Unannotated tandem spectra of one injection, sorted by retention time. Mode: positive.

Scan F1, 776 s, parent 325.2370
-----
MZ 56.9111; i 21
MZ 81.0120; i 14
MZ 95.1100; i 13
MZ 109.0940; i 18
MZ 111.0470; i 13
MZ 123.1340; i 18
MZ 133.0900; i 16
MZ 135.0341; i 13
MZ 149.0720; i 14
MZ 191.0690; i 13
MZ 209.1060; i 100
MZ 223.0100; i 14
MZ 237.1001; i 87
MZ 251.0650; i 21
MZ 265.1360; i 22
MZ 269.0981; i 33
MZ 279.1060; i 15
MZ 307.2570; i 27
-----

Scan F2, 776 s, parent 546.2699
-----
MZ 110.9620; i 2
MZ 115.0050; i 8
MZ 119.0190; i 100
MZ 120.0851; i 46
MZ 130.0891; i 3
MZ 133.0310; i 17
MZ 193.1180; i 2
MZ 261.0451; i 3
MZ 289.0201; i 2
MZ 343.4061; i 2
MZ 369.1270; i 2
MZ 396.2760; i 2
MZ 459.1891; i 2
MZ 487.2070; i 3
MZ 512.3950; i 2
MZ 519.1150; i 2
MZ 529.0511; i 5
MZ 530.2571; i 4
-----

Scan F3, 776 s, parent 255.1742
-----
MZ 55.0071; i 18
MZ 56.9581; i 61
MZ 68.9820; i 31
MZ 70.9880; i 30
MZ 80.9451; i 32
MZ 83.0370; i 25
MZ 97.1040; i 24
MZ 98.9721; i 25
MZ 109.0680; i 32
MZ 121.1050; i 25
MZ 149.0880; i 20
MZ 156.9970; i 48
MZ 158.9891; i 22
MZ 181.0750; i 25
MZ 195.1010; i 55
MZ 199.1060; i 100
MZ 212.9940; i 23
MZ 237.1080; i 32
-----

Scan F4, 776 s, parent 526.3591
-----
MZ 82.9350; i 15
MZ 100.0570; i 39
MZ 101.0190; i 35
MZ 102.0500; i 27
MZ 123.1120; i 17
MZ 145.0670; i 10
MZ 183.0970; i 11
MZ 184.1100; i 24
MZ 189.1320; i 100
MZ 202.0150; i 19
MZ 247.0090; i 16
MZ 334.9340; i 15
MZ 347.1390; i 39
MZ 375.7961; i 49
MZ 385.3721; i 10
MZ 455.3730; i 11
MZ 476.2190; i 47
MZ 508.4821; i 24
-----

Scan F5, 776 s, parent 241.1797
-----
MZ 54.9350; i 64
MZ 57.0150; i 100
MZ 68.9010; i 93
MZ 80.9670; i 51
MZ 85.0850; i 48
MZ 95.1180; i 96
MZ 97.0581; i 46
MZ 105.0620; i 55
MZ 107.1161; i 33
MZ 109.1330; i 43
MZ 121.0380; i 82
MZ 123.0761; i 50
MZ 135.0970; i 43
MZ 143.0710; i 34
MZ 156.9550; i 43
MZ 185.0800; i 38
MZ 199.0890; i 63
MZ 223.0070; i 81
-----

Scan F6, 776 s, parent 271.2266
-----
MZ 54.9221; i 53
MZ 57.9120; i 100
MZ 69.0431; i 51
MZ 83.0930; i 54
MZ 83.9980; i 29
MZ 85.0310; i 38
MZ 85.9560; i 30
MZ 87.9930; i 37
MZ 99.0230; i 32
MZ 99.9971; i 57
MZ 109.1270; i 36
MZ 111.0750; i 30
MZ 123.0610; i 64
MZ 142.0990; i 74
MZ 143.0470; i 37
MZ 226.0700; i 40
MZ 237.1711; i 38
MZ 254.1541; i 93
-----

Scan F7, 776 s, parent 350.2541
-----
MZ 56.9630; i 13
MZ 81.0170; i 9
MZ 99.0520; i 27
MZ 105.0210; i 8
MZ 123.1010; i 12
MZ 133.1040; i 37
MZ 142.1491; i 25
MZ 142.9960; i 19
MZ 145.0360; i 8
MZ 147.0560; i 15
MZ 171.1190; i 100
MZ 176.9990; i 10
MZ 184.1371; i 10
MZ 202.0450; i 19
MZ 209.1171; i 12
MZ 216.2020; i 10
MZ 228.9551; i 9
MZ 332.1690; i 11
-----

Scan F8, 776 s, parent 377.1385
-----
MZ 71.0480; i 6
MZ 83.0521; i 9
MZ 97.0271; i 7
MZ 109.1260; i 8
MZ 121.0240; i 43
MZ 123.1590; i 12
MZ 135.0881; i 6
MZ 184.1110; i 10
MZ 234.0741; i 7
MZ 235.9740; i 5
MZ 241.0680; i 15
MZ 246.9730; i 5
MZ 253.0350; i 5
MZ 284.9360; i 5
MZ 335.1461; i 100
MZ 341.1451; i 5
MZ 341.9051; i 5
MZ 359.1630; i 12
-----

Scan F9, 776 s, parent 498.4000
-----
MZ 89.0270; i 36
MZ 100.0040; i 24
MZ 102.0150; i 23
MZ 123.1220; i 44
MZ 133.1280; i 51
MZ 177.1151; i 35
MZ 202.1240; i 37
MZ 216.0860; i 33
MZ 227.1421; i 25
MZ 283.1140; i 100
MZ 284.7190; i 35
MZ 357.1280; i 37
MZ 421.1080; i 30
MZ 427.1080; i 30
MZ 445.4091; i 24
MZ 451.2810; i 22
MZ 452.2331; i 33
MZ 480.2291; i 25
-----

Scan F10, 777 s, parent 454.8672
-----
MZ 84.0060; i 32
MZ 119.0780; i 100
MZ 133.0660; i 78
MZ 164.9170; i 25
MZ 168.1890; i 26
MZ 192.9770; i 21
MZ 213.7760; i 29
MZ 241.0440; i 23
MZ 267.2421; i 33
MZ 282.3481; i 36
MZ 345.2291; i 21
MZ 347.2890; i 24
MZ 347.7340; i 28
MZ 381.1821; i 20
MZ 395.2330; i 46
MZ 402.8610; i 23
MZ 409.2940; i 25
MZ 437.1230; i 44
-----

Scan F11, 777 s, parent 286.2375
-----
MZ 54.9801; i 8
MZ 56.9241; i 20
MZ 69.0950; i 14
MZ 96.9970; i 12
MZ 99.1100; i 14
MZ 109.1450; i 8
MZ 111.0220; i 8
MZ 111.9730; i 13
MZ 123.1020; i 14
MZ 125.0791; i 8
MZ 135.0200; i 18
MZ 142.0000; i 7
MZ 144.9480; i 11
MZ 201.0160; i 100
MZ 233.2030; i 11
MZ 251.0941; i 14
MZ 268.2591; i 48
MZ 269.2150; i 9
-----

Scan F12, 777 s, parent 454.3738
-----
MZ 55.9610; i 7
MZ 57.0880; i 7
MZ 89.0250; i 13
MZ 100.0220; i 14
MZ 102.0650; i 7
MZ 123.0170; i 8
MZ 133.0610; i 8
MZ 138.0201; i 11
MZ 142.1080; i 72
MZ 156.1410; i 68
MZ 174.1090; i 8
MZ 195.1200; i 15
MZ 210.1291; i 10
MZ 239.1331; i 17
MZ 281.1170; i 11
MZ 314.0731; i 16
MZ 354.1220; i 100
MZ 436.1140; i 8
-----

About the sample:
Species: Homo sapiens
Instrument: Orbitrap Eclipse
Material: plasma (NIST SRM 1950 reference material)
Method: MS/MS in quadrupole linear ion trap
Data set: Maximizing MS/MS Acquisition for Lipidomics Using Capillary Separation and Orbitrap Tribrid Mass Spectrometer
